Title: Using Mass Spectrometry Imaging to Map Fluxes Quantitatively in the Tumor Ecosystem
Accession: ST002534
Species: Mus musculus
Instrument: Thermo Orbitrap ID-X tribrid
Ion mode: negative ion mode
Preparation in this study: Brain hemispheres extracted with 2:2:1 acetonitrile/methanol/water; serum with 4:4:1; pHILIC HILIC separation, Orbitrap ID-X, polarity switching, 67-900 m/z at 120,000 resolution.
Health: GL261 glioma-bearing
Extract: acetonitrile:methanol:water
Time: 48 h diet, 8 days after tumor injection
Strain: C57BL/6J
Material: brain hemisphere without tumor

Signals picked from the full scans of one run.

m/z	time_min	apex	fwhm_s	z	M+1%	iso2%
382.818	13.50	4.7e3	10	-	-	-
448.790	13.50	4.5e3	8	-	-	-
154.915	13.50	4.2e3	6	-	-	-
244.932	13.50	4.2e3	12	-	-	-
99.020	13.50	4.0e3	39	-	-	-
166.936	13.50	3.9e3	16	-	-	-
356.832	13.50	3.6e3	8	-	-	-
304.870	13.50	3.5e3	6	-	-	-
121.041	13.50	3.4e3	14	-	-	-
296.895	13.50	3.1e3	12	-	-	-
262.878	13.50	2.7e3	10	-	-	-
200.942	13.50	2.4e3	12	-	-	-
396.825	13.50	2.4e3	8	-	-	-
103.043	13.50	2.3e3	20	-	-	-
129.056	13.50	1.8e3	18	-	-	-
344.823	13.50	1.7e3	8	-	-	-
328.850	13.50	1.7e3	8	-	-	-
140.940	13.50	1.7e3	14	-	-	-
342.825	13.53	1.1e4	8	-	-	-
100.965	13.53	1.0e4	8	-	-	-
95.980	13.53	7.5e3	14	-	-	-
290.861	13.53	7.2e3	28	-	-	-
144.954	13.53	7.2e3	8	-	-	-
194.906	13.53	6.9e3	14	-	-	-
234.895	13.53	5.2e3	14	-	-	-
282.888	13.53	4.2e3	12	-	-	-
75.962	13.53	3.9e3	30	-	-	-
91.040	13.53	3.8e3	26	-	-	-
212.909	13.53	3.5e3	10	-	-	-
398.792	13.53	3.2e3	10	-	-	-
278.852	13.53	3.2e3	12	-	-	-
464.763	13.53	2.9e3	8	-	-	-
139.975	13.53	2.5e3	18	-	-	-
494.745	13.53	1.9e3	10	-	-	-
276.854	13.57	1.6e4	18	-	-	-
158.970	13.57	1.3e4	10	-	-	-
94.993	13.57	8.5e3	14	-	-	-
87.009	13.57	5.3e3	18	-	-	-
320.843	13.57	5.1e3	18	-	-	-
148.040	13.57	3.4e3	115	-	-	-
117.019	13.57	2.2e3	39	-	-	-
480.737	13.57	2.2e3	12	-	-	-
162.982	13.57	1.9e3	12	-	-	-
86.025	13.57	1.6e3	42	-	-	-
117.955	13.57	1.5e3	16	-	-	-
520.756	13.57	1.5e3	20	-	-	-
442.781	13.57	1.4e3	12	-	-	-
322.841	13.57	1.3e3	10	-	-	-
154.915	13.60	1.4e4	14	-	-	-
114.980	13.60	1.4e4	18	-	-	-
144.954	13.60	1.2e4	12	-	-	-
358.799	13.60	9.7e3	16	-	-	-
306.835	13.60	6.8e3	20	-	-	-
194.908	13.60	6.1e3	14	-	-	-
74.968	13.60	4.4e3	14	-	-	-
160.953	13.60	4.0e3	18	-	-	-
298.862	13.60	3.5e3	18	-	-	-
420.800	13.60	3.4e3	16	-	-	-
198.902	13.60	3.1e3	14	-	-	-
360.797	13.60	2.8e3	14	-	-	-
156.950	13.60	2.7e3	18	-	-	-
91.024	13.60	2.7e3	18	-	-	-
414.766	13.60	2.4e3	16	-	-	-
103.043	13.60	2.4e3	14	-	-	-
496.712	13.60	2.1e3	14	-	-	-
458.756	13.60	1.7e3	12	-	-	-
156.914	13.60	1.7e3	14	-	-	-
610.674	13.60	1.6e3	18	-	-	-
258.926	13.60	1.4e3	18	-	-	-
114.056	13.60	1.4e3	93	-	-	-
129.039	13.60	1.3e3	20	-	-	-
550.738	13.60	1.3e3	14	-	-	-
260.906	13.63	1.8e4	16	-	-	-
292.828	13.63	1.4e4	14	-	-	-
100.965	13.63	1.2e4	10	-	-	-
336.817	13.63	8.0e3	14	-	-	-
250.869	13.63	7.9e3	22	-	-	-
374.773	13.63	6.4e3	14	-	-	-
436.774	13.63	5.8e3	14	-	-	-
196.926	13.63	5.5e3	16	-	-	-
272.892	13.63	4.4e3	26	-	-	-
210.882	13.63	4.1e3	14	-	-	-
294.826	13.63	4.0e3	14	-	-	-
182.910	13.63	3.0e3	16	-	-	-
262.904	13.63	3.0e3	14	-	-	-
182.929	13.63	2.8e3	16	-	-	-
474.730	13.63	2.0e3	10	-	-	-
428.773	13.63	1.7e3	20	-	-	-
536.730	13.63	1.6e3	14	-	-	-
430.740	13.63	1.6e3	10	-	-	-
252.867	13.63	1.4e3	14	-	-	-
162.940	13.63	1.4e3	14	-	-	-
242.895	13.63	1.3e3	10	-	-	-
398.818	13.63	1.3e3	14	-	-	-
98.025	13.67	4.2e3	8	-	-	-
350.825	13.67	3.7e3	18	-	-	-
388.781	13.67	3.4e3	16	-	-	-
338.815	13.67	2.5e3	14	-	-	-
376.771	13.67	2.1e3	12	-	-	-
126.905	13.70	8.8e3	8	-	-	-
312.869	13.70	5.8e3	22	-	-	-
90.971	13.70	5.3e3	8	-	-	-
162.954	13.70	4.3e3	20	-	-	-
99.926	13.70	2.5e3	30	-	-	-
488.737	13.70	2.3e3	12	-	-	-
116.964	13.70	2.3e3	18	-	-	-
74.991	13.70	2.3e3	183	-	-	-
161.945	13.70	2.0e3	22	-	-	-
438.771	13.70	1.5e3	12	-	-	-
510.718	13.70	1.3e3	20	-	-	-
310.848	13.70	1.3e3	12	-	-	-
173.494	13.73	5.3e3	26	-	-	-
134.047	13.73	4.9e3	37	-	-	-
450.781	13.73	2.1e3	18	-	-	-
310.890	13.73	1.5e3	20	-	-	-
296.874	13.73	1.5e3	20	-	-	-
308.833	13.73	1.4e3	18	-	-	-
172.917	13.73	1.4e3	28	-	-	-
142.051	13.77	2.1e3	71	-	-	-
114.936	13.77	1.7e3	8	-	-	-
502.744	13.77	1.4e3	18	-	-	-
252.893	13.77	1.4e3	28	-	-	-
72.970	13.80	2.3e4	8	-	-	-
105.936	13.80	9.7e3	40	-	-	-
176.961	13.80	6.1e3	34	-	-	-
464.788	13.80	4.0e3	12	-	-	-
107.934	13.80	4.0e3	14	-	-	-
372.806	13.80	3.5e3	24	-	-	-
102.056	13.80	3.1e3	38	-	-	-
80.965	13.80	2.5e3	16	-	-	-
162.982	13.80	2.2e3	18	-	-	-
116.035	13.80	2.1e3	43	-	-	-
191.019	13.80	1.6e3	14	-	-	-
346.856	13.80	1.3e3	8	-	-	-
91.025	13.80	1.3e3	20	-	-	-
292.859	13.80	1.3e3	14	-	-	-
426.832	13.83	5.5e3	12	-	-	-
133.014	13.83	5.0e3	12	-	-	-
448.814	13.83	4.3e3	14	-	-	-
74.025	13.83	2.6e3	10	-	-	-
486.770	13.83	1.8e3	24	-	-	-
334.851	13.83	1.8e3	14	-	-	-
118.009	13.83	1.6e3	20	-	-	-
143.035	13.83	1.4e3	56	-	-	-
294.874	13.83	1.3e3	22	-	-	-
274.887	13.87	4.4e3	16	-	-	-
272.880	13.87	2.1e3	16	-	-	-
97.041	13.87	1.8e3	16	-	-	-
114.936	13.87	1.8e3	18	-	-	-
412.835	13.87	1.4e3	18	-	-	-
388.877	13.90	6.7e3	20	-	-	-
410.859	13.90	6.4e3	16	-	-	-
157.123	13.90	5.2e3	14	-	-	-
216.922	13.90	2.7e3	10	-	-	-
154.947	13.90	2.4e3	10	-	-	-
252.905	13.90	2.3e3	12	-	-	-
430.833	13.90	1.6e3	10	-	-	-
244.906	13.90	1.5e3	10	-	-	-
434.817	13.90	1.4e3	30	-	-	-
470.797	13.90	1.4e3	8	-	-	-
340.859	13.90	1.3e3	16	-	-	-
196.936	13.93	5.6e3	12	-	-	-
432.841	13.93	4.7e3	16	-	-	-
586.822	13.93	3.3e3	14	-	-	-
564.840	13.93	2.8e3	14	-	-	-
200.953	13.93	1.6e3	32	-	-	-
452.815	13.93	1.4e3	22	-	-	-
317.860	13.93	1.3e3	32	-	-	-
75.962	13.97	3.8e3	10	-	-	-
608.804	13.97	2.0e3	14	-	-	-
122.967	13.97	1.7e3	10	-	-	-
96.960	13.97	1.5e3	12	-	-	-
191.020	14.00	1.4e4	14	-	-	-
112.052	14.00	1.3e4	121	-	-	-
83.025	14.00	6.5e3	38	-	-	-
99.020	14.00	3.9e3	24	-	-	-
194.906	14.03	9.4e3	18	-	-	-
95.980	14.03	7.6e3	22	-	-	-
87.009	14.03	6.2e3	22	-	-	-
93.019	14.03	5.7e3	10	-	-	-
85.029	14.03	4.1e3	28	-	-	-
138.935	14.03	3.9e3	90	-	-	-
90.028	14.03	3.7e3	53	-	-	-
130.087	14.03	3.5e3	38	-	-	-
100.040	14.03	2.0e3	14	-	-	-
101.061	14.03	1.8e3	80	-	-	-
199.170	14.03	1.8e3	22	-	-	-
215.937	14.03	1.6e3	34	-	-	-
130.051	14.03	1.6e3	28	-	-	-
403.832	14.03	1.4e3	48	-	-	-
127.015	14.03	1.4e3	34	-	-	-
115.076	14.03	1.3e3	50	-	-	-
90.971	14.07	6.7e3	28	-	-	-
102.056	14.07	3.5e3	20	-	-	-
115.040	14.07	2.0e3	30	-	-	-
188.939	14.07	1.8e3	30	-	-	-
87.045	14.10	2.0e3	22	-	-	-
87.003	14.10	1.5e3	22	-	-	-
129.019	14.10	1.5e3	46	-	-	-
88.040	14.13	7.1e3	46	-	-	-
98.025	14.13	5.6e3	20	-	-	-
166.957	14.13	4.2e3	20	-	-	-
92.025	14.13	4.2e3	40	-	-	-
80.965	14.13	3.1e3	32	-	-	-
88.988	14.13	2.6e3	26	-	-	-
154.960	14.13	2.4e3	20	-	-	-
218.921	14.13	2.3e3	18	-	-	-
179.056	14.13	1.9e3	10	-	-	-
77.970	14.13	1.6e3	16	-	-	-
102.020	14.13	1.6e3	46	-	-	-
171.139	14.13	1.5e3	40	-	-	-
91.040	14.17	4.6e3	26	-	-	-
75.962	14.17	3.6e3	14	-	-	-
130.087	14.17	3.2e3	22	-	-	-
97.041	14.17	2.7e3	48	-	-	-
116.035	14.17	2.2e3	32	-	-	-
120.972	14.17	2.0e3	30	-	-	-
111.020	14.17	1.9e3	52	-	-	-
195.906	14.17	1.5e3	20	-	-	-
125.024	14.17	1.4e3	89	-	-	-
94.993	14.20	2.4e4	32	-	-	-
166.054	14.20	6.1e3	8	-	-	-
74.025	14.20	2.8e3	22	-	-	-
118.009	14.20	2.7e3	40	-	-	-
154.947	14.20	2.5e3	40	-	-	-
129.056	14.20	1.8e3	50	-	-	-
113.036	14.20	1.6e3	101	-	-	-
127.897	14.20	1.5e3	12	-	-	-
438.849	14.20	1.4e3	28	-	-	-
162.960	14.20	1.3e3	38	-	-	-
191.020	14.23	1.5e4	82	1	8	-
126.905	14.23	1.2e4	46	-	-	-
133.014	14.23	7.0e3	22	-	-	-
560.840	14.23	2.9e3	8	-	-	-
124.040	14.23	2.8e3	67	-	-	-
135.045	14.23	2.8e3	81	-	-	-
172.958	14.23	2.7e3	66	-	-	-
218.921	14.23	2.2e3	60	-	-	-
77.970	14.23	1.4e3	22	-	-	-
87.009	14.26	6.0e3	30	-	-	-
94.992	14.26	4.2e3	34	-	-	-
594.807	14.26	2.1e3	85	-	-	-
173.496	14.30	5.4e3	34	-	-	-
87.045	14.30	2.2e3	22	-	-	-
194.906	14.33	2.5e4	8	-	-	-
166.054	14.33	7.2e3	8	-	-	-
75.962	14.33	3.7e3	20	-	-	-
195.906	14.33	3.4e3	8	-	-	-
105.044	14.33	1.8e3	46	-	-	-
192.911	14.33	1.8e3	10	-	-	-
94.998	14.33	1.4e3	60	-	-	-
98.025	14.36	4.5e3	16	-	-	-
120.972	14.36	2.5e3	18	-	-	-
94.030	14.36	2.2e3	26	-	-	-
74.994	14.36	1.7e3	48	-	-	-
179.056	14.36	1.6e3	12	-	-	-
88.004	14.36	1.2e3	101	-	-	-
83.025	14.40	5.9e3	12	-	-	-
96.970	14.40	3.5e3	52	-	-	-
94.001	14.40	2.1e3	14	-	-	-
571.832	14.40	1.7e3	66	-	-	-
144.975	14.43	6.1e3	14	-	-	-
91.040	14.43	4.7e3	20	-	-	-
166.957	14.43	3.1e3	68	-	-	-
117.019	14.43	2.3e3	38	-	-	-
162.982	14.43	2.3e3	44	-	-	-
100.040	14.43	1.9e3	48	-	-	-
472.858	14.43	1.9e3	20	-	-	-
85.030	14.46	4.4e3	30	-	-	-
99.020	14.46	3.5e3	30	-	-	-
90.028	14.46	3.1e3	30	-	-	-
154.960	14.46	3.1e3	22	-	-	-
179.056	14.46	1.9e3	8	-	-	-
129.019	14.46	1.9e3	30	-	-	-
127.897	14.46	1.9e3	36	-	-	-
116.964	14.46	1.8e3	16	-	-	-
158.950	14.50	4.2e3	20	-	-	-
172.970	14.50	2.1e3	64	-	-	-
131.998	14.50	1.6e3	44	-	-	-
94.993	14.53	2.4e4	20	-	-	-
117.929	14.53	3.1e3	8	-	-	-
74.025	14.53	2.3e3	26	-	-	-
194.868	14.53	1.5e3	58	-	-	-
96.977	14.56	5.9e3	62	-	-	-
160.949	14.56	2.6e3	38	-	-	-
115.040	14.56	2.2e3	36	-	-	-
549.851	14.56	2.1e3	32	-	-	-
133.014	14.60	6.6e3	20	-	-	-
93.019	14.60	5.9e3	40	-	-	-
350.914	14.60	4.2e3	42	-	-	-
179.056	14.60	2.3e3	8	-	-	-
131.035	14.60	1.8e3	107	-	-	-
117.056	14.60	1.3e3	58	-	-	-
96.960	14.63	3.3e3	95	-	-	-
124.040	14.63	3.3e3	40	-	-	-
121.029	14.63	3.3e3	26	-	-	-
93.009	14.63	2.9e3	30	-	-	-
96.009	14.63	2.3e3	76	-	-	-
142.051	14.63	2.2e3	42	-	-	-
75.962	14.66	3.7e3	20	-	-	-
166.054	14.70	8.2e3	46	-	-	-
176.961	14.70	6.8e3	14	-	-	-
134.047	14.70	5.1e3	78	-	-	-
75.009	14.70	3.9e3	30	-	-	-
572.824	14.70	2.9e3	52	-	-	-
350.911	14.70	2.3e3	83	-	-	-
395.872	14.70	2.0e3	12	-	-	-
171.139	14.70	1.7e3	40	-	-	-
724.830	14.70	1.6e3	66	-	-	-
526.885	14.73	1.2e4	117	-	-	-
570.848	14.73	6.9e3	121	-	-	-
125.900	14.73	4.8e3	24	-	-	-
107.934	14.73	4.5e3	30	-	-	-
80.965	14.73	2.9e3	28	-	-	-
162.982	14.73	2.4e3	26	-	-	-
154.947	14.73	1.9e3	10	-	-	-
129.056	14.73	1.7e3	30	-	-	-
136.040	14.73	1.7e3	34	-	-	-
570.833	14.73	1.6e3	62	-	-	-
157.123	14.76	4.7e3	28	-	-	-
135.045	14.76	2.7e3	36	-	-	-
118.009	14.76	2.5e3	16	-	-	-
173.495	14.80	5.1e3	14	-	-	-
74.994	14.80	2.0e3	20	-	-	-
127.015	14.80	1.5e3	32	-	-	-
91.030	14.80	1.4e3	48	-	-	-
93.035	14.80	1.3e3	56	-	-	-
272.924	14.80	1.3e3	54	-	-	-
87.009	14.83	5.5e3	20	-	-	-
98.025	14.83	5.3e3	8	-	-	-
117.929	14.83	4.4e3	8	-	-	-
91.040	14.83	4.4e3	10	-	-	-
96.970	14.83	3.5e3	56	-	-	-
154.947	14.83	2.4e3	26	-	-	-
74.025	14.83	2.1e3	8	-	-	-
130.051	14.83	2.0e3	22	-	-	-
215.937	14.83	2.0e3	44	-	-	-
374.879	14.86	1.3e4	121	-	-	-
133.014	14.86	7.8e3	14	-	-	-
170.997	14.86	1.7e3	34	-	-	-
158.950	14.89	3.8e3	26	-	-	-
121.041	14.89	3.5e3	91	-	-	-
130.087	14.89	3.3e3	42	-	-	-
216.922	14.89	3.2e3	42	-	-	-
234.932	14.89	2.5e3	38	-	-	-
550.830	14.89	2.1e3	81	-	-	-
120.972	14.89	2.0e3	22	-	-	-
118.009	14.93	2.3e3	12	-	-	-
234.918	14.93	2.2e3	56	-	-	-
179.056	14.93	2.0e3	34	-	-	-
102.056	14.96	3.7e3	46	-	-	-
117.019	14.96	2.1e3	30	-	-	-
82.030	14.96	1.7e3	54	-	-	-
144.975	14.99	7.5e3	24	-	-	-
88.040	14.99	6.9e3	18	-	-	-
91.040	14.99	5.3e3	16	-	-	-
98.025	14.99	5.3e3	14	-	-	-
121.029	14.99	3.1e3	10	-	-	-
550.844	14.99	2.7e3	117	-	-	-
87.045	14.99	2.3e3	26	-	-	-
74.991	14.99	2.3e3	91	-	-	-
97.041	14.99	2.2e3	20	-	-	-
94.001	14.99	2.1e3	36	-	-	-
115.040	14.99	1.9e3	8	-	-	-
74.994	14.99	1.7e3	16	-	-	-
125.024	14.99	1.5e3	36	-	-	-
412.848	14.99	1.4e3	89	-	-	-
107.934	15.03	5.0e3	18	-	-	-
83.025	15.06	6.2e3	28	-	-	-
176.961	15.06	6.1e3	16	-	-	-
117.929	15.06	3.7e3	10	-	-	-
172.958	15.06	3.0e3	24	-	-	-
245.879	15.06	2.2e3	10	-	-	-
95.980	15.09	6.8e3	14	-	-	-
87.009	15.09	6.6e3	14	-	-	-
133.014	15.09	6.4e3	14	-	-	-
102.056	15.09	3.4e3	8	-	-	-
116.959	15.09	2.7e3	42	-	-	-
142.051	15.09	2.0e3	24	-	-	-
127.015	15.09	1.9e3	10	-	-	-
130.051	15.09	1.4e3	8	-	-	-
85.029	15.13	4.4e3	16	-	-	-
114.936	15.13	1.8e3	8	-	-	-
116.072	15.13	1.7e3	14	-	-	-
129.019	15.13	1.4e3	30	-	-	-
111.020	15.16	2.0e3	68	-	-	-
351.924	15.16	1.9e3	109	-	-	-
129.056	15.19	1.9e3	34	-	-	-
200.953	15.19	1.5e3	18	-	-	-
154.960	15.23	3.4e3	81	-	-	-
87.009	15.26	6.3e3	12	-	-	-
91.040	15.26	4.6e3	8	-	-	-
148.040	15.26	3.4e3	16	-	-	-
118.009	15.26	2.6e3	16	-	-	-
172.970	15.26	1.9e3	24	-	-	-
583.813	15.26	1.4e3	20	-	-	-
88.988	15.29	2.2e3	26	-	-	-
86.025	15.29	2.1e3	16	-	-	-
179.056	15.29	2.0e3	24	-	-	-
82.030	15.29	2.0e3	8	-	-	-
